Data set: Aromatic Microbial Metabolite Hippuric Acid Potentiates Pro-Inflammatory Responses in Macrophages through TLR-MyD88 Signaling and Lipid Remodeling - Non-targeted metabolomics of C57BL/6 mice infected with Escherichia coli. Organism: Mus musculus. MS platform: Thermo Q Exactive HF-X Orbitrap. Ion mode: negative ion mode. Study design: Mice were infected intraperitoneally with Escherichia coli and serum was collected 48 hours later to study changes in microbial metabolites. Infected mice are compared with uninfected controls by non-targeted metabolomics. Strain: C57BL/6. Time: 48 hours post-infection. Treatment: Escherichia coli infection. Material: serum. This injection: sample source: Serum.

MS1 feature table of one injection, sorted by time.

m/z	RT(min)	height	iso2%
169.012	9.79	4.2e5	-
246.955	9.79	4.0e5	-
147.034	9.79	3.1e5	-
147.044	9.79	2.9e5	-
85.030	9.81	2.2e6	-
91.022	9.81	2.1e6	-
210.029	9.81	5.6e5	-
170.997	9.81	4.4e5	-
258.921	9.81	4.4e5	-
320.995	9.81	3.2e5	-
147.016	9.81	2.4e5	-
222.008	9.81	2.2e5	-
147.045	9.81	2.1e5	-
193.035	9.84	3.2e6	-
239.017	9.84	2.5e6	9
233.078	9.84	8.1e5	-
143.916	9.84	5.3e5	-
232.925	9.84	3.0e5	-
243.024	9.84	2.0e5	-
247.031	9.86	2.4e6	-
167.021	9.86	1.8e6	-
105.038	9.86	1.2e6	-
124.007	9.86	5.1e5	-
239.034	9.86	4.3e5	-
260.999	9.86	3.3e5	-
143.108	9.88	1.6e6	-
269.013	9.88	2.9e5	-
249.027	9.88	2.1e5	-
156.946	9.90	6.6e5	-
344.976	9.90	3.2e5	-
105.038	9.92	1.4e6	-
210.008	9.92	2.3e5	-
229.012	9.94	3.7e6	2
219.176	9.94	3.2e6	-
89.024	9.94	1.3e6	-
166.996	9.94	6.9e5	-
73.029	9.94	6.7e5	-
244.940	9.94	4.7e5	-
336.899	9.94	4.1e5	-
306.989	9.94	4.1e5	-
318.980	9.94	3.7e5	-
145.010	9.94	2.5e5	-
396.957	9.94	2.5e5	-
149.028	9.94	2.4e5	-
276.932	9.94	2.3e5	-
260.089	9.96	6.6e5	-
145.018	9.96	4.5e5	-
227.937	9.96	4.0e5	-
172.958	10.00	2.1e6	-
234.924	10.00	3.0e5	-
154.947	10.00	2.6e5	-
173.957	10.00	2.1e5	-
116.929	10.01	3.7e6	-
78.959	10.01	1.8e6	-
272.883	10.01	1.4e6	-
133.014	10.01	1.4e6	-
179.056	10.01	1.3e6	-
195.906	10.01	1.0e6	-
117.929	10.01	3.6e5	-
350.861	10.01	2.8e5	-
217.989	10.01	2.6e5	-
158.952	10.01	2.1e5	-
140.012	10.03	3.4e6	-
177.040	10.03	6.9e5	-
76.970	10.03	6.9e5	-
192.911	10.03	2.8e5	-
273.883	10.03	2.4e5	-
361.007	10.03	2.2e5	-
179.056	10.05	1.8e6	-
135.030	10.05	1.4e6	-
252.924	10.05	9.9e5	-
333.059	10.05	8.1e5	-
234.914	10.05	6.7e5	-
176.936	10.05	5.2e5	-
170.997	10.05	4.7e5	-
112.937	10.05	4.5e5	-
312.891	10.05	3.6e5	-
207.015	10.05	2.8e5	-
330.902	10.05	2.8e5	-
259.971	10.05	2.6e5	-
194.947	10.07	4.2e6	-
174.947	10.07	2.6e6	-
274.872	10.07	1.4e6	-
200.969	10.07	5.6e5	-
322.045	10.07	4.6e5	-
237.989	10.07	4.1e5	-
352.850	10.07	3.4e5	-
275.872	10.07	2.2e5	-
314.880	10.09	8.0e5	-
326.989	10.09	4.7e5	-
80.965	10.09	3.7e5	-
296.870	10.09	2.7e5	-
84.009	10.11	3.4e6	-
115.004	10.11	3.2e6	-
216.929	10.11	1.5e6	-
157.014	10.11	1.3e6	-
197.895	10.11	8.3e5	-
96.960	10.11	5.0e5	-
194.901	10.11	3.1e5	-
354.839	10.11	2.3e5	-
